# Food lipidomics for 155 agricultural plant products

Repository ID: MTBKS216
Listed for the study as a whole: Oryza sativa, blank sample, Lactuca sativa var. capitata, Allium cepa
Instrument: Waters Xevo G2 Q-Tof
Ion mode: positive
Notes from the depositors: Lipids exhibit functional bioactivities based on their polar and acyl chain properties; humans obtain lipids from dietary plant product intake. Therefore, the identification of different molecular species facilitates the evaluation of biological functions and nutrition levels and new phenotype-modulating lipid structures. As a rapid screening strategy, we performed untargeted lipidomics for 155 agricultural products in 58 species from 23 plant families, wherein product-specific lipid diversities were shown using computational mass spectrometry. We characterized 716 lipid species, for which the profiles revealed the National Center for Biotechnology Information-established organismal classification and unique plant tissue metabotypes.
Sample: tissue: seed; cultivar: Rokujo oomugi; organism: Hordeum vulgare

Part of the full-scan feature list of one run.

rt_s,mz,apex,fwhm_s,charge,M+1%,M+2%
661,267.153,6.6e2,2,-,-,-
661,195.124,1.2e3,4,-,-,-
661,169.087,1.1e3,12,-,-,-
661,338.340,6.5e2,4,-,-,-
662,399.346,1.3e3,12,-,-,-
662,193.144,1.2e3,8,-,-,-
662,449.328,6.1e2,1,-,-,-
662,171.153,8.6e2,4,-,-,-
662,441.296,8.3e2,9,-,-,-
662,253.182,6.9e2,2,-,-,-
662,974.911,1.7e3,7,-,-,-
662,293.179,1.3e3,2,-,-,-
663,1014.920,1.4e3,5,-,-,-
663,169.084,9.4e2,4,-,-,-
663,157.086,6.3e2,10,-,-,-
663,225.113,5.9e2,7,-,-,-
663,428.387,5.9e2,2,-,-,-
663,241.179,5.8e2,2,-,-,-
663,975.905,1.3e3,2,-,-,-
663,267.148,1.1e3,2,-,-,-
663,444.399,9.2e2,2,-,-,-
663,255.161,8.6e2,6,-,-,-
664,279.156,1.7e3,3,-,-,-
664,211.132,1.0e3,4,-,-,-
664,444.405,8.6e2,3,-,-,-
664,239.119,7.3e2,2,-,-,-
664,384.344,8.4e2,1,-,-,-
664,975.925,1.2e3,3,-,-,-
664,219.173,8.8e2,2,-,-,-
664,1001.914,7.8e2,2,-,-,-
664,183.097,7.4e2,5,-,-,-
664,237.169,6.7e2,5,-,-,-
665,129.101,1.5e3,3,-,-,-
665,171.152,6.7e2,2,-,-,-
665,164.955,6.5e2,2,-,-,-
665,974.935,1.3e3,1,-,-,-
665,371.316,1.1e3,4,-,-,-
665,963.925,6.7e2,1,-,-,-
665,1015.955,6.7e2,3,-,-,-
666,229.198,7.0e2,3,-,-,-
